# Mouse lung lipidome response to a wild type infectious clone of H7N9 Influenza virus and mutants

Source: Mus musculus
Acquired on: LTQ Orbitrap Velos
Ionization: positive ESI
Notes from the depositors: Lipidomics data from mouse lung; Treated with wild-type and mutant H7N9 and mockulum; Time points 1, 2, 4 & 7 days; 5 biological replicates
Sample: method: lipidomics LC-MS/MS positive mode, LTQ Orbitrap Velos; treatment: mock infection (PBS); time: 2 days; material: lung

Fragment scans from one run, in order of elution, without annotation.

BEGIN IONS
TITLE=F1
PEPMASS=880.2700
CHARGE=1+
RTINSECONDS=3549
163.059 42
223.062 25
237.078 999
238.078 263
239.074 218
311.096 51
END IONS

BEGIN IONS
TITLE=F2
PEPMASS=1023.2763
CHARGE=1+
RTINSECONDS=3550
427.355 875
506.435 541
786.654 580
812.668 542
847.910 671
860.561 699
861.887 536
865.744 546
933.823 648
942.179 582
963.075 546
963.788 831
992.954 568
1005.868 999
END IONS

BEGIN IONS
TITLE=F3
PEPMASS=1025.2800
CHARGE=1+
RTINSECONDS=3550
349.149 377
391.259 305
403.327 329
445.345 288
709.108 292
764.863 288
834.475 374
836.696 343
844.002 384
906.882 393
941.716 396
952.299 353
965.121 499
1007.971 999
END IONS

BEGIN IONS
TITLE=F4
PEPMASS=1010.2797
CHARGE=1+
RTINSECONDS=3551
281.057 315
355.057 719
371.137 676
402.378 301
429.162 566
433.277 448
434.290 957
435.373 678
445.191 999
728.463 525
846.576 299
950.673 307
991.850 774
993.190 602
END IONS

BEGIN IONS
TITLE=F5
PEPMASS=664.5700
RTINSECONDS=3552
288.245 38
309.270 43
311.293 43
341.350 136
342.333 252
343.329 152
551.409 35
552.431 144
607.528 139
608.461 999
609.132 58
629.633 183
646.668 179
647.626 585
END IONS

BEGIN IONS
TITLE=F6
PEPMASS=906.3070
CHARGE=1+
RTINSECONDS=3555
237.107 209
341.097 206
355.160 410
429.147 807
506.504 300
821.762 497
824.793 732
829.304 999
843.880 188
845.677 343
846.822 328
887.778 360
888.785 631
889.707 187
END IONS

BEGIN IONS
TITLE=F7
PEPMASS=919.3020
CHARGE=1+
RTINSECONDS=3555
575.540 91
585.667 82
734.882 82
757.776 329
808.791 91
831.821 88
832.786 194
834.653 999
837.650 86
859.715 284
861.607 218
883.839 100
900.993 195
901.882 183
END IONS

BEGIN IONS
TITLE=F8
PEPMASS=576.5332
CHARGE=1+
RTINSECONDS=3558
264.244 892
264.941 54
282.247 73
312.337 51
546.608 167
558.596 999
559.542 36
END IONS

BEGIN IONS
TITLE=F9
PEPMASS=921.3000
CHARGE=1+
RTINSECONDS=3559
637.421 49
639.689 84
731.545 45
775.649 65
785.724 312
810.675 574
832.667 63
835.574 52
836.649 999
840.792 53
862.041 57
862.876 137
903.689 141
904.553 57
END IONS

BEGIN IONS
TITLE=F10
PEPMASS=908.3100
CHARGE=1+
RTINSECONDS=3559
304.052 246
306.038 319
355.131 341
506.472 219
647.750 184
723.970 204
822.759 241
823.766 286
826.744 446
831.344 561
849.841 373
863.597 198
889.781 506
890.877 999
END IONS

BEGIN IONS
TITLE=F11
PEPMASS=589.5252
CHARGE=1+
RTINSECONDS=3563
279.268 270
289.272 50
307.310 624
325.329 56
399.204 73
501.441 92
515.478 81
526.166 59
529.544 96
531.374 129
545.561 83
547.527 54
571.569 999
572.469 160
END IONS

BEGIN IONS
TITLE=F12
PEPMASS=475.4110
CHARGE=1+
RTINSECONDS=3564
99.135 52
113.132 53
141.041 79
169.171 68
289.151 150
303.235 98
307.185 87
317.170 82
321.217 61
363.156 65
387.321 68
419.279 999
457.498 338
458.429 76
END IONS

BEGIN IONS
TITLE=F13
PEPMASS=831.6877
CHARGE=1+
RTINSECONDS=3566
183.976 999
355.053 41
385.282 24
446.434 82
447.353 83
745.661 37
746.648 26
771.796 70
772.661 93
773.597 102
787.597 64
788.651 46
812.748 31
813.764 150
END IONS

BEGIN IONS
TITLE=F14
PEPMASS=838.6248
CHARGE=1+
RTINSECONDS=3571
183.983 675
651.641 28
652.602 47
653.590 999
654.646 82
655.597 32
756.604 99
761.611 52
777.817 93
778.632 837
779.645 370
780.646 110
791.652 78
820.707 43
END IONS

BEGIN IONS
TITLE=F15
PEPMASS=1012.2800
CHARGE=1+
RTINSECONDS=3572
402.278 233
403.399 160
445.222 151
447.144 248
729.645 382
730.615 999
731.557 200
808.790 163
810.594 122
825.720 110
951.102 117
952.876 161
994.092 346
995.074 134
END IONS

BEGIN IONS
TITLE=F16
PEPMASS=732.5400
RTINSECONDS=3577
183.996 448
340.290 35
364.261 83
365.279 117
366.271 78
368.313 42
369.382 36
392.270 105
393.313 178
394.304 111
591.609 999
592.233 39
676.150 42
714.667 122
END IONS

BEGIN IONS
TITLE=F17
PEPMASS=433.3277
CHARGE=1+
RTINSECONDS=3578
98.984 999
149.022 261
208.952 108
210.948 132
212.947 21
238.999 49
END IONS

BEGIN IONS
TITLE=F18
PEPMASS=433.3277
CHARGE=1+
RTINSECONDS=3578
85.103 328
99.102 164
127.077 643
141.061 598
149.011 221
275.159 852
289.114 999
293.130 340
307.181 202
320.879 648
322.899 452
345.118 75
415.337 228
416.352 75
END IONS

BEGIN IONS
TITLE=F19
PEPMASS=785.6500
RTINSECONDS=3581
184.003 474
601.563 79
602.574 142
644.630 22
725.557 637
726.566 999
727.383 48
767.668 115
END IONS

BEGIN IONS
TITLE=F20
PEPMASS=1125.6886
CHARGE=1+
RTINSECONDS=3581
108.984 48
184.071 59
282.091 50
466.112 47
477.050 63
731.269 68
743.126 51
787.323 518
843.388 999
849.304 53
878.080 51
899.449 613
955.515 254
1125.672 78
END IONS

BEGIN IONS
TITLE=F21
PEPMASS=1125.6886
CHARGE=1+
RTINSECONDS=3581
797.696 47
810.744 80
843.494 125
899.523 371
955.609 987
956.565 50
1011.681 999
1012.748 38
1065.982 57
1067.686 546
1068.684 103
1107.246 77
1108.182 154
1109.073 39
END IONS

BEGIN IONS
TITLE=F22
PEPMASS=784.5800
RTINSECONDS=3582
184.024 21
601.608 150
643.705 64
724.857 153
725.583 999
726.398 46
END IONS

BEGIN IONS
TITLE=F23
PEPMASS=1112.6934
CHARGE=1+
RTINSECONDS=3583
675.201 21
731.265 139
787.326 544
843.390 999
899.452 620
955.514 215
1011.577 38
END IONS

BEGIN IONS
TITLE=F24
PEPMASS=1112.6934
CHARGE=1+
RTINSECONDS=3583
899.672 65
955.603 430
1011.661 999
1012.741 26
1067.700 695
1068.509 35
END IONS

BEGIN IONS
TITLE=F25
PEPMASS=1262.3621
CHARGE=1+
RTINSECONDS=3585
335.348 309
637.311 154
687.425 253
781.975 185
813.479 132
825.916 238
837.016 230
857.827 370
1069.985 224
1091.079 134
1097.146 192
1202.912 177
1244.863 750
1245.774 999
END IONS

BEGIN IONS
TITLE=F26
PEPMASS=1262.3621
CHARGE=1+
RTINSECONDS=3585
843.570 253
883.125 116
904.773 70
986.154 84
988.860 49
998.101 97
1012.870 114
1018.172 66
1031.969 72
1119.795 88
1216.959 100
1230.722 54
1243.803 999
1244.803 822
END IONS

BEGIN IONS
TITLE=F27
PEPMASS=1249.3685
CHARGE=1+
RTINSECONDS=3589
280.952 380
341.085 393
355.056 502
356.039 296
429.111 999
430.148 488
445.051 227
503.264 855
519.184 267
651.614 234
1120.809 272
1132.958 315
1186.134 687
1231.202 234
END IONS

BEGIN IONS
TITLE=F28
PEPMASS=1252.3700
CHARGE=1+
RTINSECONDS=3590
267.960 205
283.120 482
341.123 236
342.986 500
355.278 516
356.096 229
429.066 246
430.099 257
431.145 999
504.150 265
614.790 217
1189.129 599
1192.824 193
1233.843 193
END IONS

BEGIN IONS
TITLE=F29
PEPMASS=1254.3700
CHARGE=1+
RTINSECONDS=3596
355.134 502
356.150 495
357.126 436
371.212 475
431.154 873
433.260 351
810.754 682
1130.142 388
1165.967 359
1168.584 441
1180.172 411
1191.419 409
1236.060 999
1237.068 399
END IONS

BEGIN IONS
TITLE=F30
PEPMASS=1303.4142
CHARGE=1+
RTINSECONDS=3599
700.226 257
727.287 273
743.873 346
770.721 275
834.759 246
850.656 326
907.814 515
962.072 287
996.796 999
1039.827 215
1161.741 340
1224.675 339
1274.427 270
1286.299 294
END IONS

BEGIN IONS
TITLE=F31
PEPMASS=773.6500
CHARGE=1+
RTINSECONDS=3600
184.012 999
185.038 23
632.634 137
713.585 24
714.536 25
730.596 23
755.078 21
755.755 147
END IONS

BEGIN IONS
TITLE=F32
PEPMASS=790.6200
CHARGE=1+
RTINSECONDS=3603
183.984 999
184.972 234
185.957 76
605.609 22
649.647 70
747.484 72
END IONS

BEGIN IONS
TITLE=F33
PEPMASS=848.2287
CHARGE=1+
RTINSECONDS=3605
206.977 80
237.014 999
311.062 154
340.979 58
355.036 137
371.066 162
385.107 55
429.056 118
445.046 140
459.108 79
533.137 43
707.621 104
788.647 85
789.637 76
END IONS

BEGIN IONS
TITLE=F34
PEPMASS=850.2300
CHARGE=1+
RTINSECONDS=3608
163.060 21
184.072 106
223.061 27
237.078 999
238.078 240
239.074 247
311.096 49
355.069 31
END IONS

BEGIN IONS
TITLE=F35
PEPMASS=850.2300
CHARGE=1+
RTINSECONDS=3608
207.072 140
237.023 999
238.016 318
239.034 301
311.069 114
357.164 87
371.101 115
447.083 107
546.491 111
708.756 146
709.700 242
790.569 311
791.630 147
832.596 91
END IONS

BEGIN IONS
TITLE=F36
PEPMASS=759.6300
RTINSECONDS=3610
183.997 999
184.986 23
281.052 39
282.038 21
393.260 20
429.109 22
503.134 39
504.197 33
617.825 37
618.626 266
661.592 103
699.695 30
700.604 77
741.706 178
END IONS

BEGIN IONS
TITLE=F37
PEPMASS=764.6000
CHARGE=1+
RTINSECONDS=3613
124.999 30
184.072 999
185.076 235
186.076 105
END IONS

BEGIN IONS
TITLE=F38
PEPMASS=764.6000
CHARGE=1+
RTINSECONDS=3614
184.033 999
185.005 318
186.048 100
623.557 70
639.681 42
640.743 34
665.634 28
746.791 22
END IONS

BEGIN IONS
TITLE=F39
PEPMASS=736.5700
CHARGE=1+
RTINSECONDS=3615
124.999 28
184.072 999
185.076 247
186.076 105
612.564 31
END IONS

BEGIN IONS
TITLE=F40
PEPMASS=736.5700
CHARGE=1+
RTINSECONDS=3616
184.026 999
185.004 315
186.033 117
551.564 21
612.636 395
638.533 21
673.616 24
691.724 39
701.739 44
718.724 46
719.634 23
END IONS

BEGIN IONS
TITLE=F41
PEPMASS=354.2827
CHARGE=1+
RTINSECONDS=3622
103.037 999
175.059 705
309.192 31
336.394 78
337.197 330
END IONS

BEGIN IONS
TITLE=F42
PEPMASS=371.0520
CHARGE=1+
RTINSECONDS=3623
128.977 85
146.982 74
160.993 36
194.946 228
241.040 108
259.134 322
295.047 132
311.114 84
325.165 54
328.958 999
329.717 38
352.393 55
353.127 236
355.071 735
END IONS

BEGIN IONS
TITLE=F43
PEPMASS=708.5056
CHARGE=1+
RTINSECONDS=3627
184.072 137
185.076 34
439.202 44
495.263 675
551.325 999
607.387 585
663.448 129
END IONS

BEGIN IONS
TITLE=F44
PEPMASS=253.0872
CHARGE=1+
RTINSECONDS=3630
137.103 28
151.118 49
169.003 45
175.070 49
177.103 36
193.048 182
194.972 372
197.202 54
207.043 67
210.969 999
217.206 137
225.232 38
235.137 840
236.216 32
END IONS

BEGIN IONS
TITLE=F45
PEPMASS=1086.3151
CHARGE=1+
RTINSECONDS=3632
281.127 58
341.098 84
355.077 278
356.126 109
371.217 56
429.143 245
430.168 119
459.092 62
503.101 72
504.149 172
810.665 70
1036.905 67
1038.263 999
1052.277 416
END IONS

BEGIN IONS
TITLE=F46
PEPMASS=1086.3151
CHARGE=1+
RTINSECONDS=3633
281.062 237
340.960 189
355.037 747
371.161 83
429.097 703
445.162 103
459.242 90
503.125 379
577.014 175
1025.991 92
1036.723 171
1037.359 999
1051.324 467
1068.039 205
END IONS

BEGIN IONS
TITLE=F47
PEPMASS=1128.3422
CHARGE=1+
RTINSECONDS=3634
401.076 195
502.467 172
503.442 168
545.624 226
657.432 213
912.806 193
914.808 189
926.522 284
1014.102 204
1014.725 300
1043.305 251
1082.731 177
1090.578 168
1111.158 999
END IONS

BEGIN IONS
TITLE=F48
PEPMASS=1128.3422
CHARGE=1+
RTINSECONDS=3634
429.068 517
811.799 454
984.426 428
995.933 488
1043.810 495
1055.902 740
1065.277 405
1068.273 999
1069.043 537
1078.959 550
1092.217 541
1110.066 774
1111.099 535
1111.935 445
END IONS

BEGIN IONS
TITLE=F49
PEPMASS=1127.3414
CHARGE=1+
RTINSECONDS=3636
489.395 173
572.279 259
808.928 183
821.364 241
842.635 190
979.867 179
1012.527 191
1040.762 256
1054.124 185
1063.807 224
1067.807 380
1069.163 250
1108.941 999
1109.990 941
END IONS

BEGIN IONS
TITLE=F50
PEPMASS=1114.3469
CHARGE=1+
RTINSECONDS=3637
280.976 167
341.115 135
355.118 337
356.034 123
371.259 69
429.056 168
430.175 122
445.131 80
503.251 119
504.193 124
1038.360 225
1052.479 110
1069.736 999
1070.687 148
END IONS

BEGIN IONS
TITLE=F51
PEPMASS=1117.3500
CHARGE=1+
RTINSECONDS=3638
281.049 621
342.045 314
355.172 999
356.162 579
357.095 333
358.047 404
371.090 371
429.233 477
431.186 420
445.241 349
505.296 498
1040.356 775
1054.446 323
1071.727 397
END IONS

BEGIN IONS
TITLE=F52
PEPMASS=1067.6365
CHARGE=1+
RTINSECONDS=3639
787.326 195
843.389 900
899.452 999
955.514 942
1011.575 167
END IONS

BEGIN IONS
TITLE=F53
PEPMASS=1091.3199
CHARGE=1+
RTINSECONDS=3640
167.187 737
169.889 796
215.994 714
217.135 759
291.214 725
360.308 845
435.177 723
498.514 999
501.705 758
502.913 805
558.873 746
687.856 790
901.777 710
END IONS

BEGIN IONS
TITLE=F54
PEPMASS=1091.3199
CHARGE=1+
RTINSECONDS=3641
357.149 215
1042.261 999
1056.318 372
1068.732 726
1072.764 401
END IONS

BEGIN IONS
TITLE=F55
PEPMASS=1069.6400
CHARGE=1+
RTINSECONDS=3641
731.264 29
732.267 132
733.271 124
787.326 85
788.329 415
789.332 530
843.390 95
844.392 606
845.395 999
900.453 161
901.457 400
956.517 39
957.520 156
END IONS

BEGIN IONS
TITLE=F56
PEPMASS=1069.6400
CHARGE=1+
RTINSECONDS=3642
956.708 58
957.648 156
1012.719 224
1013.642 999
1014.644 43
END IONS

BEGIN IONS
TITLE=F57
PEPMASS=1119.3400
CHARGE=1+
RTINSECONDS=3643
355.133 608
356.213 480
357.141 388
432.252 591
433.137 602
614.746 587
632.836 712
785.754 491
1034.721 439
1042.293 999
1056.375 913
1101.346 769
1102.219 474
1104.071 412
END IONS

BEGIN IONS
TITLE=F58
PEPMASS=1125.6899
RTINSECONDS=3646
741.696 124
787.687 137
810.624 320
881.688 183
977.755 133
1007.763 145
1040.847 267
1062.525 146
1065.238 413
1066.948 205
1067.778 999
1068.672 168
1107.221 454
1108.014 584
END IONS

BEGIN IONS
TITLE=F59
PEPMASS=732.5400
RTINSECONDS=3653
183.969 999
184.784 34
364.257 58
365.263 73
366.233 49
392.312 63
393.291 95
394.316 59
591.617 723
675.290 56
676.269 479
677.246 97
714.682 88
715.594 27
END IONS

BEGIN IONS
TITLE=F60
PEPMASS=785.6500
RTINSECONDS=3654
184.077 451
601.645 71
602.630 127
644.712 118
725.634 466
726.619 999
727.624 28
767.008 20
767.767 109
END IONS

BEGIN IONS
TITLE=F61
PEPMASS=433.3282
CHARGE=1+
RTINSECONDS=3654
98.984 999
149.022 288
208.952 102
210.949 122
313.273 53
END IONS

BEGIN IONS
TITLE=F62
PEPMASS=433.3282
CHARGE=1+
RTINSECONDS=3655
85.106 297
99.033 130
127.064 562
141.037 567
148.913 157
275.086 914
289.056 999
293.129 277
307.106 288
318.907 85
320.872 649
322.873 493
415.257 242
433.325 154
END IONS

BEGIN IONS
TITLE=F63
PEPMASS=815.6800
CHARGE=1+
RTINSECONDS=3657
184.019 999
185.014 158
186.004 32
796.758 116
797.764 115
END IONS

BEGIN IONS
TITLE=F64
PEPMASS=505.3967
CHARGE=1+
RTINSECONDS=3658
281.109 167
283.172 87
375.214 78
399.344 83
417.390 177
445.377 201
446.673 76
447.406 155
460.233 434
463.501 129
487.479 999
488.368 234
496.013 91
497.022 140
END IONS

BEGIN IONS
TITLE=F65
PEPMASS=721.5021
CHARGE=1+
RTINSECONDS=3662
184.016 999
184.976 151
578.634 23
580.724 42
597.722 47
623.601 26
661.634 34
675.706 35
676.810 37
703.557 64
END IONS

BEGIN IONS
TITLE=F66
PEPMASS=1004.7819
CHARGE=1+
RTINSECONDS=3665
623.510 281
624.648 999
625.577 906
723.732 171
822.891 129
835.713 397
905.934 201
919.734 137
941.998 248
945.014 474
959.711 145
968.572 200
986.673 393
987.827 301
END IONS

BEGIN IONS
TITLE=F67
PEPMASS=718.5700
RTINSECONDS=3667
184.028 999
364.382 31
406.373 21
478.388 79
480.405 23
577.630 370
700.765 114
701.697 47
END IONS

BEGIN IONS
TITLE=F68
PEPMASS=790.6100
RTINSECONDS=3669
184.030 766
185.065 184
186.038 66
605.595 999
606.216 69
649.597 94
731.683 22
747.671 68
771.977 23
772.760 39
773.705 28
END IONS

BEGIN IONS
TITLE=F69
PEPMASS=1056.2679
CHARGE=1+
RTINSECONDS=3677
267.009 387
281.049 503
341.035 562
342.041 291
355.028 999
356.020 608
371.140 833
372.083 514
429.088 479
430.111 421
445.133 702
446.182 632
519.261 250
1038.933 244
END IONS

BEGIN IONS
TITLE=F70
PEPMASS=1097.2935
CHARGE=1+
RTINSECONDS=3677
657.782 292
835.766 758
836.828 494
864.521 236
930.322 242
993.915 240
1037.977 351
1038.930 239
1039.799 261
1052.047 261
1054.137 246
1069.381 241
1080.092 753
1080.964 999
END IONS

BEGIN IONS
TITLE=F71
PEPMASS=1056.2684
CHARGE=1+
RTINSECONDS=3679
251.051 88
266.981 270
281.049 398
325.068 60
341.030 412
355.085 999
371.083 926
429.101 499
445.141 662
503.212 131
519.159 281
836.760 45
1038.091 134
1039.117 50
END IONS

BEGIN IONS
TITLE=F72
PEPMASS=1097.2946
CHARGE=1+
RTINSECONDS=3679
470.268 296
582.503 329
710.777 246
721.701 255
835.882 693
935.703 341
965.493 329
1011.917 482
1012.694 293
1040.045 415
1067.877 520
1069.551 348
1079.194 999
1080.137 810
END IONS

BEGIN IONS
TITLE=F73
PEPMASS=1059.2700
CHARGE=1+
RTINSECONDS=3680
266.901 363
281.138 568
341.081 448
355.138 979
356.073 757
357.125 606
371.101 964
372.137 623
373.203 642
445.129 804
446.163 586
447.241 739
577.618 999
1041.224 369
END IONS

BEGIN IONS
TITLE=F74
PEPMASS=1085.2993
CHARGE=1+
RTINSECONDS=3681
281.150 183
341.052 219
355.136 559
371.259 486
372.189 232
430.198 212
445.203 449
446.256 157
504.195 154
603.562 143
835.881 199
1000.755 245
1067.180 999
1068.934 155
END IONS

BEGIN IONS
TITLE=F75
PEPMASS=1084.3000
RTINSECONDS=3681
266.949 428
281.172 393
341.064 322
355.122 999
371.236 529
429.122 612
445.215 902
519.251 399
835.905 274
984.986 270
995.965 323
1025.027 268
1066.118 859
1066.963 263
END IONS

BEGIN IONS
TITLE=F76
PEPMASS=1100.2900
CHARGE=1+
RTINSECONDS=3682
757.774 362
759.711 402
820.016 367
836.869 812
838.659 394
844.595 444
854.096 474
876.111 467
1037.346 602
1040.143 549
1040.857 999
1064.156 901
1082.018 893
1083.112 386
END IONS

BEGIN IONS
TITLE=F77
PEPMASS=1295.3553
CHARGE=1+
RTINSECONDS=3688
281.122 63
341.173 89
342.200 77
355.187 123
356.132 170
503.340 39
653.362 38
835.711 73
852.718 50
880.116 88
1086.747 61
1194.408 59
1259.762 50
1261.367 999
END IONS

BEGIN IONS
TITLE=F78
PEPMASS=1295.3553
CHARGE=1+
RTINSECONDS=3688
325.224 135
355.151 322
429.059 170
430.364 184
446.259 105
784.779 124
837.896 31
888.962 127
1020.863 33
1242.328 199
1243.376 91
1258.267 47
1260.402 999
1277.173 44
END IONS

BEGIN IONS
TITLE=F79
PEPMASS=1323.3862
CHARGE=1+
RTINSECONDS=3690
281.042 310
341.076 234
355.072 912
356.049 638
373.163 200
429.171 760
430.239 515
445.256 494
503.156 558
504.216 218
505.126 487
889.318 203
1039.599 230
1261.293 999
END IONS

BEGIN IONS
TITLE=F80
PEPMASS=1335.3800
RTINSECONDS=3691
425.365 572
543.516 209
720.539 254
782.938 999
836.816 295
842.639 331
875.649 526
881.989 158
948.667 192
992.226 358
1142.667 267
1247.586 726
1308.354 107
1317.255 491
END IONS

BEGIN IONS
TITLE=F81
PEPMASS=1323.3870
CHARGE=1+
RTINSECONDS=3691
281.138 169
341.129 425
355.121 999
356.111 461
429.264 432
430.191 522
445.181 340
503.129 964
504.316 559
725.512 201
1024.866 399
1050.674 154
1259.644 152
1260.402 967
END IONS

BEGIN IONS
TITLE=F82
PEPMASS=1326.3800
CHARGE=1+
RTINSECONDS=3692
327.312 230
355.048 778
357.147 472
429.153 627
430.139 232
431.170 555
504.166 549
506.217 450
837.459 380
965.646 228
997.632 206
1022.984 248
1263.217 999
1309.016 282
END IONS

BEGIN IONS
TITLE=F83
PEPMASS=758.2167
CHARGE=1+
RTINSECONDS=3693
149.044 673
167.054 154
184.072 206
221.083 429
225.041 323
239.093 221
281.050 764
299.060 999
341.016 481
344.974 225
355.068 453
359.027 755
415.034 538
429.086 169
END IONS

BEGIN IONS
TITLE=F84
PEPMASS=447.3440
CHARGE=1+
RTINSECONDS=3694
99.077 152
141.068 656
149.016 66
289.046 999
307.141 320
429.368 23
431.147 47
END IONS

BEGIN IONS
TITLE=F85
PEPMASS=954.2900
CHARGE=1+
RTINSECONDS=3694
96.921 35
107.091 38
223.062 61
237.078 999
238.079 262
239.074 183
307.996 48
311.097 55
341.799 33
497.954 42
519.900 37
559.365 36
631.741 34
947.887 42
END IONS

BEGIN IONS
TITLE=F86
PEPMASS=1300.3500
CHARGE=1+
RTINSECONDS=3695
1264.832 631
1265.589 999
END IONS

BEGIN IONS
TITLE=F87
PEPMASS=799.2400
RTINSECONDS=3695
184.001 999
185.019 24
615.634 34
657.631 155
658.597 84
675.659 20
738.949 22
739.562 227
740.613 121
755.576 98
756.670 31
780.788 55
781.849 233
END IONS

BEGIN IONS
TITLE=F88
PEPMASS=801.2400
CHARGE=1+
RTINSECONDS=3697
183.993 999
185.050 139
619.569 41
638.707 40
659.718 597
660.665 676
677.567 62
678.614 35
741.635 176
742.700 56
757.484 153
758.543 38
782.934 289
783.771 167
END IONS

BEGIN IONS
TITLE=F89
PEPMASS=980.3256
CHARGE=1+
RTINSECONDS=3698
281.042 109
403.316 104
503.160 95
599.639 415
600.566 999
697.431 81
801.152 78
835.861 315
836.688 255
844.902 88
903.251 484
918.935 94
961.838 146
962.890 199
END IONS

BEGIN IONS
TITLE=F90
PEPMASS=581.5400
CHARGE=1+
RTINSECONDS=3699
123.058 184
137.090 160
138.075 141
151.062 135
165.163 123
239.159 999
240.157 999
241.157 291
249.229 195
250.302 174
267.224 728
268.214 798
269.282 231
563.515 169
END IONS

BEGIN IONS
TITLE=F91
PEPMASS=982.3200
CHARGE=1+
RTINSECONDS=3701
740.651 62
776.766 50
835.764 650
836.861 999
881.728 37
893.787 42
896.979 43
905.281 133
921.608 42
923.286 76
924.948 52
963.991 140
964.606 145
965.309 61
END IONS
